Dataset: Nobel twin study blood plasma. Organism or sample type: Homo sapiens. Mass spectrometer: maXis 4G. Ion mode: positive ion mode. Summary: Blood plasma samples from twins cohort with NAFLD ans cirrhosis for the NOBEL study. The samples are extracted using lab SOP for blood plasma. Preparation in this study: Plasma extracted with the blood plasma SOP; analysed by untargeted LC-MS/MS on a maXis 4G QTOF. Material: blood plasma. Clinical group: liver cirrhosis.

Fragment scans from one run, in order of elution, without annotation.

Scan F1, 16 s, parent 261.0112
strong (>30%): 80.9474 203.0525
medium (5-30%): 82.9447
weak (<5%): 143.0321 259.1058

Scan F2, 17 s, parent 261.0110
strong (>30%): 80.9474 203.0524
medium (5-30%): 82.9439 104.1056 105.1093 114.0672 118.0869 143.0303 204.0525 218.0777

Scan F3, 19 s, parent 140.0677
strong (>30%): 140.0668
medium (5-30%): 80.9461 115.9962 119.9982 128.0255
weak (<5%): 84.9620 130.0213

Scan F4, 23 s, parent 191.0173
strong (>30%): 130.0484 191.0190
medium (5-30%): 84.9603 101.0025 129.0154 144.1033 146.0134 152.0349 157.0208 170.0482

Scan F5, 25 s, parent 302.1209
strong (>30%): 143.0323 182.0769
medium (5-30%): 175.0454 183.0864 204.0688 213.8803 214.0055 241.9878 273.0377 276.9752

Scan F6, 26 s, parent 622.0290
strong (>30%): 622.0312
medium (5-30%): 245.9317 540.0009 558.0109
weak (<5%): 247.9299 292.9182 349.9631 393.9773 411.9855 477.9863

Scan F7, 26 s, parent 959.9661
strong (>30%): 136.0755 226.0412 959.9645
medium (5-30%): 165.0544 174.0104 182.0777 184.0566 195.0336 204.0631 675.8895

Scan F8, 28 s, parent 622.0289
strong (>30%): 622.0296
medium (5-30%): 247.9305 274.9320 477.9905 540.0095
weak (<5%): 267.9376 287.9474 290.9267 393.9673 455.9789

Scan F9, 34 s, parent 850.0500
strong (>30%): 807.9962
medium (5-30%): 154.0805 203.0520 216.9532 227.9286 228.9096 245.9349 675.9863 808.9967 850.0445

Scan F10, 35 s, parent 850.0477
strong (>30%): 808.0058
medium (5-30%): 149.0220 203.0504 217.9638 227.9241 254.9759 457.9808 471.9644 809.0015 850.0538

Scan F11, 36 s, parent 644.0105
strong (>30%): 644.0096
medium (5-30%): 237.0288 260.8474 316.1321 380.8917 396.0494 419.5064 466.0763 469.1599 534.9036

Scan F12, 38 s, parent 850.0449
strong (>30%): 808.0007
medium (5-30%): 212.9091 276.9659 675.9757 715.9248 809.0107 810.0081 850.0541
weak (<5%): 317.9330 449.9552

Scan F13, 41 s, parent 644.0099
strong (>30%): 644.0171
medium (5-30%): 130.9998 186.0187 214.8981 289.9622 367.0881 438.9926 494.4572 523.8519 640.7906

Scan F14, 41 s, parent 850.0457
strong (>30%): 808.0023 850.0414
medium (5-30%): 182.9698 322.9281 429.9620 431.9447 676.9955 694.9952 808.9992 809.9996

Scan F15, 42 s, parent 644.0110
strong (>30%): 644.0097
medium (5-30%): 80.9422 245.9938 282.0721 287.0277 318.0217 380.9327 398.0178 443.8478 445.0168

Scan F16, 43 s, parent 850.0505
strong (>30%): 807.9928
medium (5-30%): 132.0384 212.9163 227.9221 319.9282 418.4340 807.7795 808.9890 810.0222 850.0510

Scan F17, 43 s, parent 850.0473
strong (>30%): 808.0044
medium (5-30%): 250.9119 385.1662 622.9592 650.9164 675.9785 706.8101 807.8926 808.9868 850.0543

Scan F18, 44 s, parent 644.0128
strong (>30%): 644.0150
medium (5-30%): 230.0660 302.8443 320.0432 352.2450 397.1536 487.1469 492.7527 540.9660 588.9530

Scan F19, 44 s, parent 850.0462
strong (>30%): 808.0016 850.0466
medium (5-30%): 227.9258 245.0069 245.9461 354.8506 393.9806 565.9612 675.9800 809.0029

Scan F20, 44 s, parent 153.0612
strong (>30%): 136.0403 153.0647
medium (5-30%): 110.0606 124.0854 124.1098 135.9436
weak (<5%): 80.9892 92.0472

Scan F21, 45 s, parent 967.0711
strong (>30%): 922.0065
medium (5-30%): 229.9533 249.9300 344.9712 385.9018 677.9671 831.2397 863.9793 921.8824 923.0153

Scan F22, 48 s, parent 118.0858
strong (>30%): 118.0862
weak (<5%): 96.5783

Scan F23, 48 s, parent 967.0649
strong (>30%): 922.0152
medium (5-30%): 203.0554 247.9356 385.8053 430.0755 553.9727 680.7529 775.9322 790.0646 922.9955

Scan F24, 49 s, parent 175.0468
strong (>30%): 175.0487
medium (5-30%): 87.0443 106.0611 106.9927 131.0043 140.9612 142.9982 145.9782 149.0191 156.9595

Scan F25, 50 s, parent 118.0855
strong (>30%): 118.0867
medium (5-30%): 85.0277 91.0581 94.9463 106.9431
weak (<5%): 80.9451

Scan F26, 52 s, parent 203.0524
strong (>30%): 141.9567 159.9702 163.0257 178.9958
medium (5-30%): 84.9585 86.9531 118.9422 136.9541 160.9704 177.9810

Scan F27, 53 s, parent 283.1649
strong (>30%): 116.1052 283.1673
medium (5-30%): 152.0571 162.9915 210.1496 230.9858 245.2324 246.8703 265.1501 265.2558

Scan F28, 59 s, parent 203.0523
strong (>30%): 84.9589 97.9677 118.9421 136.9528 141.9569 159.9686 178.9997 203.0548
medium (5-30%): 160.9899 163.9433

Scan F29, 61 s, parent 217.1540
strong (>30%): 139.0019 157.0135
medium (5-30%): 123.0047 140.0057 158.9671 175.0260 176.9877 190.9686 201.0476 210.9923

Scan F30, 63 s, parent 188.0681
strong (>30%): 188.0679
medium (5-30%): 84.9578 106.0631 116.9523 125.9879 130.9972 147.0931 159.9666 168.9252 180.9330

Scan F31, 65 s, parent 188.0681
strong (>30%): 188.0686
medium (5-30%): 84.9600 128.9513 129.9829 141.9557 146.0054 159.9685 161.0103 163.9638 178.9254

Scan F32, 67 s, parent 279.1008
strong (>30%): 133.0317 150.0562 279.1037
medium (5-30%): 81.0680 104.0518 120.0809 166.0902 172.9739 206.0287 219.0213

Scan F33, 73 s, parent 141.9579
strong (>30%): 84.9572 97.9697 125.0223
medium (5-30%): 81.0349 85.0293 95.0854 113.9646 125.9829 126.0232 141.9588

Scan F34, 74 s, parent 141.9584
strong (>30%): 125.0227 141.9584
medium (5-30%): 84.9593 89.9366 90.9474 97.0988 97.9656 97.9882 114.9658 126.0243

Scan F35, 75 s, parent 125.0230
strong (>30%): 125.0245
medium (5-30%): 84.9600 107.0878 109.0284 123.0181

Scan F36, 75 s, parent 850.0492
strong (>30%): 808.0016
medium (5-30%): 199.0573 228.9077 245.9398 252.9607 299.9229 695.9970 808.1024 809.0113 850.0409

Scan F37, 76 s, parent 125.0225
strong (>30%): 125.0234
medium (5-30%): 79.0150 84.9601 88.9306 97.0274
weak (<5%): 97.0595 99.0023 106.9366 107.9496 112.9612

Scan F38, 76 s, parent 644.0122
strong (>30%): 644.0194
medium (5-30%): 151.9248 186.9964 189.0487 291.1085 405.9586 415.0599 429.9425 458.0148 641.3234

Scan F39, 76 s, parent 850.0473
strong (>30%): 808.0026
medium (5-30%): 147.9508 188.9328 227.9275 241.1387 411.3680 543.9584 544.9881 572.3819 850.0581

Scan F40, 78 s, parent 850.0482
strong (>30%): 808.0083
medium (5-30%): 225.9237 246.9177 287.9992 342.9066 543.9857 675.2204 695.9827 809.0204 850.0411

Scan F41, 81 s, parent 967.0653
strong (>30%): 922.0130
medium (5-30%): 115.0362 147.0774 153.0341 252.9935 297.0557 342.9380 635.3061 790.0040 923.0170

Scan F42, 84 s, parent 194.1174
strong (>30%): 194.1185
medium (5-30%): 86.0972 92.9028 95.0157 108.0540 125.0451 135.0428 137.0927 139.0022 153.0088

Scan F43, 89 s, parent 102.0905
strong (>30%): 102.0911
medium (5-30%): 79.0182 84.0777 88.0126 97.0252

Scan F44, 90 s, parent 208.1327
strong (>30%): 149.0181 149.0576 208.1346
medium (5-30%): 79.0542 99.0078 126.9988 146.0592 164.1082 174.0550 184.9958

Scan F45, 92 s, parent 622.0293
strong (>30%): 622.0285
medium (5-30%): 228.9116 267.9417 351.9562 475.9963 540.0120 558.0179
weak (<5%): 269.9346 270.9157 393.9621

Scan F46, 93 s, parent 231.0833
strong (>30%): 231.0827
medium (5-30%): 85.0251 86.0969 125.9873 163.0276 171.9968 183.9155 188.0981 204.8967 227.0613

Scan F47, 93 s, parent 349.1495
strong (>30%): 156.0751
medium (5-30%): 110.0713 132.1034 137.1311 157.0807 192.0118 216.1273 262.0890 268.1498 308.9950

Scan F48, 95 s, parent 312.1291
strong (>30%): 180.0874
medium (5-30%): 149.1066 153.0398 181.0862 184.1029 192.9023 214.0940 239.0714 249.0201 312.1295

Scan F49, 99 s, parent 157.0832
strong (>30%): 112.1129 157.0851
medium (5-30%): 93.0685 95.0879 111.9844 133.0440 145.0265
weak (<5%): 99.0411 106.9922 116.9783

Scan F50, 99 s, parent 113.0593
strong (>30%): 84.0119 89.0042 98.9411 113.0598
medium (5-30%): 90.9465 98.0157 100.9392 107.0122

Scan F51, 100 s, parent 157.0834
strong (>30%): 106.9893 112.1104 157.0802
medium (5-30%): 75.8918 98.9356 113.0913 113.1133 123.0374 128.0205 131.9760

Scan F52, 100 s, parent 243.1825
strong (>30%): 102.0920 193.1408 202.1062 203.0589 243.1839
medium (5-30%): 123.1166 145.0155 159.9739 165.1143 185.9888

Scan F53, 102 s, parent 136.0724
strong (>30%): 136.0711
medium (5-30%): 117.0387 121.0377 124.9986

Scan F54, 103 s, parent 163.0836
strong (>30%): 163.0835
medium (5-30%): 80.9459 117.0197 125.0030 125.9763 127.0904 136.0748 142.8985 145.0153 154.0873

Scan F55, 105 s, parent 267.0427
strong (>30%): 97.9667 113.9622 131.9779 244.0252
medium (5-30%): 88.9330 102.0892 112.9556 129.9571 172.0105 226.0137

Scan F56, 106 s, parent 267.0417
strong (>30%): 113.9629 131.9730 189.0045 244.0261
medium (5-30%): 97.9673 123.9857 148.9747 163.0163 172.0049 262.0337

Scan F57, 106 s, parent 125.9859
strong (>30%): 84.9594
medium (5-30%): 124.0330
weak (<5%): 106.9385

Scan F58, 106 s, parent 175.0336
strong (>30%): 128.0485 146.0622 175.0362
medium (5-30%): 80.0594 129.0572 139.0047 149.0106 151.9397 156.0443 157.0731

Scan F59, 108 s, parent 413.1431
strong (>30%): 136.0631 281.0986
medium (5-30%): 115.0845 162.0387 166.9384 220.9229 253.0882 263.0988 282.1074 301.9955

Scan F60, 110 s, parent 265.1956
strong (>30%): 265.1965
medium (5-30%): 102.0919 106.0849 120.0719 146.1176 206.0856 223.0303 240.9744 243.1099 259.0366

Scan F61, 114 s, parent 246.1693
strong (>30%): 85.0282 246.1705
medium (5-30%): 108.0769 143.9942 159.9699 181.0135 182.0198 188.0735 201.0438 211.0984

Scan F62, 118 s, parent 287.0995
strong (>30%): 287.1017
medium (5-30%): 115.0524 171.0940 179.0001 214.0951 229.0693 245.0350 246.8989 263.9848 285.0821

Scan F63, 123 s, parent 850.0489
strong (>30%): 232.9863 808.0003
medium (5-30%): 175.9858 227.9261 420.9915 438.0352 442.9791 675.9828 809.0019 850.0529

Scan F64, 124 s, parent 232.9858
strong (>30%): 153.0270 232.9868
medium (5-30%): 90.9460 125.9332 125.9851 157.1045 163.0277 197.1189 216.0604 217.0979

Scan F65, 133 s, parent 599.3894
strong (>30%): 599.3962
medium (5-30%): 202.1060 216.1176 217.1264 298.2007 301.0627 391.9362 412.0552 416.2244 538.3474

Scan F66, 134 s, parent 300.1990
strong (>30%): 193.1386 300.1978
medium (5-30%): 102.0896 123.1156 202.1077 216.1222
weak (<5%): 124.1178 145.0474 159.0669 203.1139

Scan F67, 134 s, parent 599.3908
strong (>30%): 599.3965
medium (5-30%): 115.0405 169.0642 216.1219 245.1434 298.2057 301.1098 324.2150 509.1821 543.0637

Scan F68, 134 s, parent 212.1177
strong (>30%): 86.0909 97.0639 125.9854 143.9709 149.1038 153.0516 156.9886 161.0073 201.8635 212.1190

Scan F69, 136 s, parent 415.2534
strong (>30%): 89.0583 133.0857 145.0481 177.1122 202.1058 221.1403 415.2545
medium (5-30%): 123.1177 162.0715 228.1174

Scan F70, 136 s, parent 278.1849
strong (>30%): 171.1225 278.1836
medium (5-30%): 108.0448 123.1211 124.0883 149.0234 150.0208 186.0335 204.0469 204.1114

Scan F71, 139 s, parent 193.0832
strong (>30%): 138.0643 150.9356 193.0841
medium (5-30%): 99.9873 126.9999 131.9906 135.0428 150.0831 166.0826 170.9847

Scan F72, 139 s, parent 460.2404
strong (>30%): 103.0389 147.0622 305.8290 397.2025 407.1874 443.2104 460.2450
medium (5-30%): 86.0983 224.1087 279.1341

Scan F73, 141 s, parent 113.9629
strong (>30%): 90.9483 113.9636

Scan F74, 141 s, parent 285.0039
strong (>30%): 223.9709 225.9677 267.9794
medium (5-30%): 117.0572 143.0715 158.0832 265.9802 266.9827 268.9803 285.0076

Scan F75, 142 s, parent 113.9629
strong (>30%): 113.9627
medium (5-30%): 83.0609 88.0065 90.9440 96.0420 99.0119

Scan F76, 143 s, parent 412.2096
strong (>30%): 184.0704 412.2092
medium (5-30%): 121.0700 185.0750 194.0941 216.0537 258.8380 284.1258 354.8784 370.1638

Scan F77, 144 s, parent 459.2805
strong (>30%): 89.0585 133.0837 177.1069 459.2822
medium (5-30%): 87.0434 219.1384 265.1623 283.1731 293.9367 358.1161

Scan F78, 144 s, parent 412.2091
strong (>30%): 104.1071 412.2100
medium (5-30%): 86.0978 105.1099 184.0757 191.9284 210.9586 339.2288 370.9145 402.2981

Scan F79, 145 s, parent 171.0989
strong (>30%): 171.0984
medium (5-30%): 111.0552 111.0796 126.0446 130.9782 155.0729 163.0696 167.0517
weak (<5%): 140.8470 148.0167

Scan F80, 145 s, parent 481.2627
strong (>30%): 481.2642
medium (5-30%): 118.0849 181.0143 233.0945 309.1751 318.9556 356.0897 404.9645 406.9723 437.7430

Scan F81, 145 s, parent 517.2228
strong (>30%): 517.2198
medium (5-30%): 103.0412 207.1192 279.0098 323.0644 369.0746 496.0009 498.4980 499.4977 513.6984

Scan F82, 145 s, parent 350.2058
strong (>30%): 202.1041 216.1245 243.1485 250.1533 350.2063
medium (5-30%): 145.0448 159.0616 170.1995 285.1544 325.2161

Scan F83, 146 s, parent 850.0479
strong (>30%): 808.0007
medium (5-30%): 132.9855 227.9266 245.9315 389.9384 563.9745 695.9841 706.7950 808.9989 850.0389

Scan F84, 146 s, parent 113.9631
strong (>30%): 113.9632
medium (5-30%): 86.0589 90.9999
weak (<5%): 90.9533 108.9607

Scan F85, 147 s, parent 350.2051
strong (>30%): 202.1115 216.1219 243.1423 350.2074
medium (5-30%): 102.0903 123.1155 145.0462 256.9913 263.0530 326.0147

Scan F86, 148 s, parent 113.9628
strong (>30%): 113.9630
medium (5-30%): 90.9468 108.0170

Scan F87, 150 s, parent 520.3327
strong (>30%): 89.0593 133.0866 177.1121 503.3071 504.3093 520.3337
medium (5-30%): 90.0619 397.2374 406.4928 507.4922

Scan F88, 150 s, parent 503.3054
strong (>30%): 89.0591 133.0862 503.3080
medium (5-30%): 177.1095 221.1371 267.1251 285.1173 327.2053 368.1073 371.2294

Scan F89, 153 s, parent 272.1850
strong (>30%): 85.0283 272.1879
medium (5-30%): 80.9486 111.0828 114.0568 149.0923 152.0705 203.0281 213.1135 254.2495

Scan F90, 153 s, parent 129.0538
strong (>30%): 101.0586
medium (5-30%): 105.0383 120.0267 129.0542
weak (<5%): 83.0702 83.0808 106.9410 111.9669 127.0310 127.0510

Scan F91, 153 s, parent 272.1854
strong (>30%): 85.0296 272.1867
medium (5-30%): 101.0617 115.0322 129.0932 154.9474 158.0160 168.0300 213.0578 213.1103

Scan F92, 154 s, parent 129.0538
strong (>30%): 101.0588
medium (5-30%): 118.9384 129.0531

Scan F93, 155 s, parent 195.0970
strong (>30%): 92.9748 154.1239 184.0691 195.0995
medium (5-30%): 101.0585 106.0612 135.0412 172.9782 174.0085 177.9684

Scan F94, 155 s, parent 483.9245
strong (>30%): 86.0959 132.1019 159.0900
medium (5-30%): 133.1016 221.0970 327.0932 395.2207 466.1218 467.2568 481.2600

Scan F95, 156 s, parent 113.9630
strong (>30%): 113.9631
medium (5-30%): 74.9896 90.9470 99.0089

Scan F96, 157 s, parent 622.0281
strong (>30%): 622.0289
medium (5-30%): 227.9293 331.9514 477.9854 540.0067
weak (<5%): 210.9164 248.9148 274.9296 351.9607 494.1909

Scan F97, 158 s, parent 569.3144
strong (>30%): 569.3143
weak (<5%): 128.1100 186.1300 261.2047 311.3439 341.1912 355.6937 419.2291 444.7654 447.2907

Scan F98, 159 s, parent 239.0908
strong (>30%): 179.0703 193.0849 239.0924
medium (5-30%): 133.0637 161.0605 165.0545 175.0764 194.0901 221.0823
weak (<5%): 195.0949

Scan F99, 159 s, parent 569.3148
strong (>30%): 569.3182
medium (5-30%): 105.0349 147.0776 184.9203 197.1245 292.6813 369.0422 509.2737 535.0438 546.9719

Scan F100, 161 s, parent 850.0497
strong (>30%): 808.0066 850.0420
medium (5-30%): 164.2124 173.0879 242.0475 259.1040 543.9550 675.9552 676.9889 809.0105
